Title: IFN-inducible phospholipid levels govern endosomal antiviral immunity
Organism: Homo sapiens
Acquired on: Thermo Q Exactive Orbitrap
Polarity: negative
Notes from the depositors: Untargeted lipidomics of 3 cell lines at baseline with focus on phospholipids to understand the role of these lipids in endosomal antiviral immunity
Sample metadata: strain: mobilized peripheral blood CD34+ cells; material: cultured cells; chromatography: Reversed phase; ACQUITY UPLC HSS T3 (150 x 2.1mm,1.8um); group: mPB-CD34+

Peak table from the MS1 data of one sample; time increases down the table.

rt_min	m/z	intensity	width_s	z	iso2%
14.97	489.1929	2.0e4	118	-	-
14.97	892.6847	1.6e4	209	-	-
14.97	397.1613	1.3e4	66	-	-
14.97	240.9256	7.7e3	9	-	-
14.99	529.1491	1.1e4	35	-	-
14.99	753.5662	9.4e3	20	-	-
14.99	521.3299	9.0e3	30	-	-
14.99	295.2292	8.9e3	77	-	-
15.01	543.1649	1.2e4	56	-	-
15.01	371.1573	1.2e4	63	-	-
15.01	295.1387	1.1e4	55	-	-
15.01	420.3250	9.8e3	48	-	-
15.01	996.6712	9.0e3	27	1	-
15.01	994.6978	7.1e3	23	-	-
15.03	211.9792	1.3e4	70	-	-
15.03	859.6946	9.9e3	28	-	-
15.03	404.1064	9.9e3	49	-	-
15.05	422.2084	1.0e4	11	-	-
15.05	267.1978	7.6e3	11	-	-
15.07	829.5369	3.0e4	16	1	-
15.07	1465.9747	1.2e4	62	-	-
15.07	307.0792	1.1e4	81	-	-
15.07	228.9514	8.5e3	16	-	-
15.10	807.5549	1.6e4	18	1	-
15.10	332.2722	8.3e3	40	-	-
15.12	461.1621	2.7e4	112	-	-
15.12	802.5171	9.8e3	13	-	-
15.12	180.9893	8.4e3	10	-	-
15.12	278.9513	8.1e3	15	-	-
15.12	893.6855	7.3e3	18	-	-
15.14	475.1774	2.8e4	119	-	-
15.14	409.1475	1.5e4	257	-	-
15.14	980.6834	1.2e4	56	-	-
15.14	938.6357	8.9e3	11	-	-
15.14	557.1804	8.9e3	34	-	-
15.14	419.2413	8.1e3	14	-	-
15.14	587.5102	8.0e3	19	-	-
15.14	1011.6530	7.2e3	10	-	-
15.17	475.3242	1.5e4	143	-	-
15.17	1205.9652	1.5e4	76	-	-
15.17	1001.8108	1.4e4	133	-	-
15.17	951.6487	1.2e4	10	-	-
15.17	808.6308	1.1e4	51	-	-
15.17	350.1965	1.0e4	18	-	-
15.17	757.4096	9.6e3	24	-	-
15.17	567.3932	9.6e3	33	-	-
15.17	900.5973	9.5e3	15	-	-
15.17	252.9483	9.1e3	44	-	-
15.17	491.3222	8.9e3	23	-	-
15.17	797.5136	8.7e3	10	-	-
15.17	451.3122	8.7e3	20	-	-
15.17	296.2245	8.1e3	8	-	-
15.17	1005.9775	7.7e3	10	-	-
15.17	521.3300	7.6e3	8	-	-
15.17	527.2924	7.4e3	15	-	-
15.17	437.1100	6.7e3	7	-	-
15.19	718.5435	3.8e4	15	1	-
15.19	826.5630	3.7e4	19	1	-
15.19	209.0047	2.9e4	62	-	-
15.19	379.2699	2.5e4	257	-	-
15.19	433.3372	2.3e4	175	-	-
15.19	764.5848	2.0e4	20	1	-
15.19	409.4070	2.0e4	7	-	-
15.19	203.0328	1.6e4	79	-	-
15.19	873.7087	1.6e4	135	-	-
15.19	795.6003	1.5e4	23	1	-
15.19	1105.9720	1.5e4	15	-	-
15.19	361.9712	1.3e4	69	-	-
15.19	537.3245	1.3e4	74	-	-
15.19	196.9945	1.3e4	46	-	-
15.19	860.5822	1.1e4	7	-	-
15.19	1305.9607	9.9e3	10	-	-
15.19	469.2680	9.5e3	48	-	-
15.19	305.0834	8.0e3	16	-	-
15.19	713.5612	7.5e3	6	-	-
15.21	771.5779	2.1e4	22	-	-
15.21	858.6271	1.4e4	14	-	-
15.21	939.6351	1.2e4	31	-	-
15.21	474.3400	1.1e4	19	-	-
15.21	334.9521	9.6e3	11	-	-
15.21	405.2252	9.4e3	10	-	-
15.21	277.0295	8.2e3	13	-	-
15.21	483.3303	7.5e3	14	-	-
15.24	855.6646	3.1e4	14	1	-
15.24	433.2568	1.3e4	45	-	-
15.24	835.6213	9.4e3	16	-	-
15.24	867.5964	8.6e3	28	-	-
15.24	846.5672	8.5e3	8	-	-
15.24	697.3878	8.4e3	26	-	-
15.24	829.6488	8.1e3	8	-	-
15.24	751.5071	7.9e3	16	-	-
15.26	189.0169	2.9e4	105	-	-
15.26	846.6269	2.6e4	10	1	-
15.26	206.0073	2.2e4	234	-	-
15.26	186.9335	1.9e4	7	-	-
15.26	869.6800	1.7e4	14	1	-
15.26	797.4052	1.4e4	11	-	-
15.26	790.5995	1.3e4	13	-	-
15.26	453.3064	1.2e4	51	-	-
15.26	877.5581	1.1e4	15	-	-
